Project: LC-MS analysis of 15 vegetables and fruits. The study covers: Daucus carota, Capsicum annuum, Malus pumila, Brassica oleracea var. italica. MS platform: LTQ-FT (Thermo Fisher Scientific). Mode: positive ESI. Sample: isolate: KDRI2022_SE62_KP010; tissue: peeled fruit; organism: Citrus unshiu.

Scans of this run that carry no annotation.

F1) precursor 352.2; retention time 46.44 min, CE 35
187.0 0.07
201.1 0.15
229.1 0.44
247.1 1.00
334.2 0.58

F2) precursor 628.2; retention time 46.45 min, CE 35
208.8 0.24
229.5 0.29
318.2 0.22
350.5 0.45
361.5 0.12
425.0 0.26
433.1 0.40
463.2 0.14
466.2 0.40
477.2 0.37
479.1 0.55
482.1 0.74
487.1 0.22
491.1 0.23
499.2 0.34
505.3 0.16
524.4 0.28
539.0 0.12
541.2 0.13
542.1 0.19
555.5 0.24
571.2 0.15
584.3 0.62
590.1 0.25
592.3 0.13
610.7 1.00
611.4 1.00
613.4 0.18

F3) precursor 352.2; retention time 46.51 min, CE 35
163.0 0.04
187.0 0.07
198.1 0.03
201.1 0.14
229.1 0.49
247.1 1.00
334.2 0.72

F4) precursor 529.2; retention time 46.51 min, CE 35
185.3 0.07
187.0 0.09
191.1 0.07
221.8 0.06
263.1 0.23
278.4 0.07
281.0 0.07
299.0 0.06
316.4 0.07
320.2 0.07
349.2 0.10
357.2 0.14
363.3 0.06
367.4 0.62
396.8 0.09
437.5 0.06
438.8 0.08
443.2 0.19
484.4 0.24
485.2 0.14
488.2 0.08
491.8 0.06
492.4 0.09
493.2 0.20
510.8 1.00
511.5 0.30
512.2 0.07
520.7 0.09

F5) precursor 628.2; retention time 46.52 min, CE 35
251.0 0.14
317.3 0.20
318.1 0.32
320.0 0.15
342.5 0.14
379.5 0.16
449.7 0.25
466.4 0.15
474.4 0.17
479.0 0.19
480.0 0.37
481.3 0.52
482.2 1.00
495.2 0.81
501.4 0.17
527.4 0.21
536.1 0.18
538.1 0.26
567.7 0.21
591.7 0.14
592.3 0.15
595.1 0.33
600.3 0.19
609.3 0.45
610.3 0.61
611.3 0.25
613.4 0.37
616.0 0.19

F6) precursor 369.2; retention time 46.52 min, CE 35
177.0 0.13
191.0 0.04
207.0 0.14
219.0 1.00
245.1 0.06
263.0 0.03
323.1 0.04
327.1 0.11
333.3 0.04
349.3 0.04
351.1 0.43
352.1 0.10
354.8 0.05

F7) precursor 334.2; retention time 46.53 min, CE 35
159.0 0.07
173.1 0.15
183.2 0.03
187.0 0.36
196.1 0.05
201.0 0.32
211.1 0.11
229.1 1.00
247.1 0.07
258.0 0.06
270.2 0.08
278.1 0.07
286.2 0.06
288.2 0.35
316.1 0.53

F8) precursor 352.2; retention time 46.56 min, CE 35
163.0 0.05
187.1 0.07
198.1 0.03
201.0 0.15
229.1 0.54
247.0 1.00
334.2 0.98

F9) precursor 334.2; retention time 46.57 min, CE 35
149.0 0.04
158.9 0.07
173.0 0.13
183.2 0.04
186.2 0.04
187.0 0.30
201.1 0.31
211.1 0.10
229.1 1.00
247.0 0.07
258.1 0.04
270.2 0.07
278.2 0.07
286.1 0.07
288.2 0.32
316.2 0.50

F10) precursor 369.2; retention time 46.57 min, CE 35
177.0 0.11
207.0 0.16
217.0 0.03
219.0 1.00
241.2 0.04
245.1 0.09
327.1 0.09
333.1 0.08
340.7 0.03
341.3 0.05
351.3 0.56
352.2 0.13

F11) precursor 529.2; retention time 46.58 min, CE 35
191.2 0.11
203.3 0.21
223.2 0.25
227.3 0.16
273.1 0.12
306.5 0.12
308.2 0.09
311.5 0.12
316.4 0.12
326.1 0.09
336.3 0.17
349.5 0.30
367.2 0.80
372.5 0.19
396.2 0.15
399.2 0.19
414.5 0.29
415.4 0.12
449.2 0.18
467.1 0.12
468.4 0.20
469.7 0.27
485.0 0.30
486.3 0.16
497.9 0.12
511.1 1.00
514.1 0.68
521.2 0.48

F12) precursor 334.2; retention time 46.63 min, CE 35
121.0 0.03
149.0 0.03
159.0 0.08
173.1 0.13
183.0 0.03
186.2 0.04
187.0 0.30
196.1 0.03
201.1 0.30
211.1 0.11
229.1 1.00
247.1 0.05
258.1 0.04
270.2 0.09
278.2 0.06
286.1 0.07
288.1 0.35
316.1 0.55
